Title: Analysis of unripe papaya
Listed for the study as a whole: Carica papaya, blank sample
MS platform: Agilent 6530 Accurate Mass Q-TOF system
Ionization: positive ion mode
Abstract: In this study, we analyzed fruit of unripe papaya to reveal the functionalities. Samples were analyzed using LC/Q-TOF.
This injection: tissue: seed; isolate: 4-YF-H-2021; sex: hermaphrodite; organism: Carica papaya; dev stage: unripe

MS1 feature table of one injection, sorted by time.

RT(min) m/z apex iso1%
26.54 579.289 2.1e3 35
26.55 425.132 2.3e3 35
26.55 579.284 1.9e3 -
26.56 418.219 1.8e3 39
26.58 694.392 1.3e3 -
26.59 298.270 2.7e3 -
26.59 182.967 1.2e3 -
26.64 223.986 1.8e3 -
26.65 84.959 2.6e3 -
26.65 112.006 1.9e3 -
26.69 330.261 1.4e3 -
26.73 59.050 1.3e3 -
26.77 319.300 2.9e3 -
26.79 142.999 1.8e3 -
26.86 171.146 1.3e3 -
26.86 298.270 2.3e3 -
26.90 111.008 1.7e3 -
26.90 171.145 1.4e3 -
26.95 171.146 1.7e3 -
26.98 230.246 1.3e3 -
27.00 387.176 3.3e3 -
27.01 111.009 1.8e3 -
27.01 404.201 1.3e3 -
27.06 240.130 1.3e3 -
27.06 387.176 2.0e3 -
27.09 249.183 2.1e3 -
27.10 230.244 1.3e3 -
27.17 640.339 3.4e3 -
27.17 555.287 2.3e3 -
27.19 328.008 1.4e3 -
27.20 252.994 1.7e3 -
27.21 114.090 1.6e3 -
27.22 250.997 2.2e3 -
27.22 330.005 1.5e3 -
27.22 59.052 1.3e3 -
27.23 152.035 1.2e3 -
27.27 228.192 1.7e3 -
27.33 230.244 1.3e3 -
27.37 209.058 1.2e3 -
27.39 128.022 1.2e3 -
